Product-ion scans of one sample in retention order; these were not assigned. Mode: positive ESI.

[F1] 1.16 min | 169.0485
peakList:
  169.049: 1000
  110.013: 571
  118.017: 546
  161.047: 471
  157.057: 445
  128.957: 420
  107.085: 412
  111.005: 412
  123.086: 395
  134.939: 395
  153.069: 386
  137.012: 378
  151.032: 336
  151.074: 328

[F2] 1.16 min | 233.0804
peakList:
  222.050: 1000
  190.978: 948
  96.963: 912
  165.091: 877
  97.031: 825
  144.961: 790
  188.967: 790
  164.976: 737
  205.008: 737
  154.934: 720
  179.108: 720
  210.051: 526
  205.083: 456
  192.972: 404

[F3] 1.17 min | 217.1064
peakList:
  217.106: 1000
  193.009: 401
  123.077: 221
  145.035: 221
  137.987: 208
  176.970: 208
  135.044: 199
  183.093: 199
  155.100: 192
  184.118: 186
  200.004: 179
  181.082: 176
  192.985: 176
  199.105: 173

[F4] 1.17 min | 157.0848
peakList:
  157.085: 1000
  97.065: 610
  137.039: 447
  115.970: 428
  95.081: 403
  133.050: 396
  103.026: 358
  132.047: 352
  139.121: 271
  116.977: 264
  141.131: 258
  139.074: 251

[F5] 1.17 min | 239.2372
peakList:
  123.049: 1000
  167.001: 903
  206.908: 903
  236.115: 887
  183.107: 823
  133.089: 807
  214.913: 791
  106.052: 726
  169.081: 710
  215.924: 661
  81.067: 258
  217.096: 161

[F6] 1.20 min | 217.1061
peakList:
  217.104: 1000
  93.073: 267
  125.101: 251
  166.000: 251
  212.148: 251
  174.988: 243
  113.960: 239
  95.050: 235
  137.049: 223
  181.082: 223
  112.963: 202
  113.056: 202
  176.976: 190
  187.106: 178

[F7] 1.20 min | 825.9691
peakList:
  265.905: 1000
  107.091: 824
  472.060: 701
  545.684: 649
  630.989: 649
  712.502: 649
  469.918: 629
  695.929: 618
  516.978: 598
  669.581: 598
  620.966: 557
  372.810: 546
  584.183: 536
  245.893: 526

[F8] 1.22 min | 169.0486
peakList:
  156.051: 1000
  133.982: 985
  128.950: 908
  144.980: 908
  84.962: 846
  128.018: 846
  151.077: 785
  86.990: 770
  95.046: 708
  107.960: 692
  123.117: 662
  150.092: 662
  111.044: 631
  135.081: 262

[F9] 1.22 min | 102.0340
peakList:
  79.018: 1000
  88.023: 663
  100.034: 329
  91.026: 194
  84.958: 156
  91.002: 135
  82.023: 115
  97.033: 107

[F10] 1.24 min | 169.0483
peakList:
  169.047: 1000
  127.974: 205
  151.998: 201
  81.072: 198
  109.063: 185
  148.029: 178
  156.061: 168
  105.960: 158
  123.964: 152
  124.159: 145
  151.094: 142
  139.114: 139
  133.027: 129
  139.016: 129

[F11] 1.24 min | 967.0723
peakList:
  922.006: 1000
  565.956: 423
  565.991: 317
  885.313: 300
  923.004: 300
  332.950: 273
  259.926: 256
  311.142: 238
  236.976: 234
  331.851: 229
  677.981: 229
  250.928: 220
  399.191: 220
  920.215: 207

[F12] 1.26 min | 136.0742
peakList:
  136.075: 1000
  133.982: 338
  113.020: 302
  118.961: 271
  115.965: 245
  134.099: 245

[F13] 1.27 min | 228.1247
peakList:
  186.978: 1000
  127.041: 600
  198.128: 591
  114.089: 513
  127.077: 513
  117.956: 478
  211.132: 469
  177.983: 443
  192.146: 443
  109.105: 426
  138.090: 409
  186.953: 409
  204.971: 409
  115.963: 400

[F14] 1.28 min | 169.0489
peakList:
  169.046: 1000
  160.031: 340
  99.081: 326
  158.041: 298
  137.042: 265
  132.965: 223
  151.030: 205
  125.061: 191
  147.000: 140

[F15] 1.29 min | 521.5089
peakList:
  507.483: 1000
  303.041: 564
  284.997: 547
  227.931: 539
  507.994: 504
  498.492: 487
  499.494: 444
  240.049: 436
  277.117: 419
  462.424: 402
  197.010: 393
  185.016: 376
  473.297: 376
  451.495: 367

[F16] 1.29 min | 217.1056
peakList:
  217.104: 1000
  182.114: 384
  183.102: 357
  85.064: 341
  143.074: 335
  181.087: 303
  199.138: 292
  125.987: 286
  165.001: 286
  181.929: 265
  167.040: 243
  134.046: 227
  173.105: 216
  151.978: 211

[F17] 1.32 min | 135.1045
peakList:
  118.039: 1000
  135.102: 900
  97.990: 783
  123.042: 733
  124.051: 233
  113.887: 100

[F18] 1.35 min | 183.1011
peakList:
  183.100: 1000
  141.962: 229
  159.969: 176
  143.956: 111
  165.096: 107
  97.969: 87
  161.971: 86
  125.064: 81
  158.981: 75
  123.045: 74
  128.939: 74
  179.919: 73
  159.008: 72
  143.996: 71

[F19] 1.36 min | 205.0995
peakList:
  188.071: 1000
  188.101: 317
  187.095: 249
  146.059: 235
  158.953: 194
  185.075: 191
  159.104: 180
  189.126: 178
  137.971: 172
  144.073: 158
  106.031: 145
  118.061: 142
  159.090: 137
  189.073: 131

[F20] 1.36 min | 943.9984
peakList:
  943.997: 1000
  632.915: 269
  940.991: 245
  526.963: 234
  683.968: 214
  742.024: 214
  474.844: 210
  673.960: 198
  326.021: 179
  566.847: 179
  433.950: 175
  799.701: 171
  557.053: 167
  349.079: 160

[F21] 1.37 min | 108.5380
peakList:
  98.515: 1000
  78.002: 727
  89.506: 709
  97.514: 627
  88.526: 536
  98.707: 218

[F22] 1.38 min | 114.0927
peakList:
  114.092: 1000
  96.079: 63
  102.012: 61

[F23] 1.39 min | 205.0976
peakList:
  188.070: 1000
  146.059: 447
  187.128: 313
  97.973: 277
  184.059: 267
  186.954: 244
  151.076: 235
  149.121: 217
  185.956: 207
  187.054: 184
  159.094: 175
  169.021: 175
  132.077: 161
  105.931: 157

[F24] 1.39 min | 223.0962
peakList:
  223.096: 1000
  139.975: 311
  153.023: 311
  192.140: 306
  205.157: 293
  131.001: 266
  101.056: 257
  190.132: 252
  178.042: 248
  107.007: 243
  142.990: 243
  110.065: 225
  166.090: 221
  181.986: 221

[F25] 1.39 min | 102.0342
peakList:
  88.025: 1000
  84.956: 959
  87.926: 824
  97.031: 784
  79.018: 770
  91.070: 270
  100.058: 243
  88.085: 203
  94.860: 203
  100.126: 176

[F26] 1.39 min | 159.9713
peakList:
  113.962: 1000
  142.092: 576
  141.088: 504
  97.061: 480
  116.000: 464
  139.039: 456
  117.933: 424
  135.940: 424
  97.970: 376
  141.967: 368
  113.088: 312
  141.955: 288
  146.959: 288
  115.968: 272

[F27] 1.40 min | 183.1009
peakList:
  183.100: 1000
  141.958: 289
  165.092: 244
  97.970: 238
  143.961: 193
  159.973: 172
  161.968: 129
  125.058: 89
  98.965: 74
  170.008: 69
  141.051: 62
  143.994: 61
  166.942: 59
  115.970: 56

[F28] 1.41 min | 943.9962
peakList:
  943.997: 1000
  209.078: 291
  417.423: 239
  848.348: 203
  183.107: 182
  321.124: 175
  422.243: 175
  922.033: 172
  281.093: 165
  395.486: 158
  497.029: 151
  767.050: 151
  907.748: 140
  181.077: 133

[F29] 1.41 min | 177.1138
peakList:
  141.091: 1000
  136.072: 790
  158.962: 519
  129.983: 481
  152.052: 459
  123.079: 444
  158.003: 444
  135.007: 436
  150.013: 428
  156.018: 428
  141.993: 414
  84.964: 398
  97.062: 398
  159.956: 384

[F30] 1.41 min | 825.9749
peakList:
  825.977: 1000
  177.002: 299
  335.887: 277
  245.893: 272
  451.952: 268
  504.982: 263
  684.927: 250
  428.969: 237
  506.489: 228
  711.970: 214
  721.962: 201
  614.081: 196
  724.960: 196
  263.918: 188

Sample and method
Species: Homo sapiens
Mass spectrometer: maXis
Method: maXis Impact, ESI positive
Material: phone surface swab
Time: 4 months after first collection (Time2)
Extract: ethanol-water (1:1)
Study: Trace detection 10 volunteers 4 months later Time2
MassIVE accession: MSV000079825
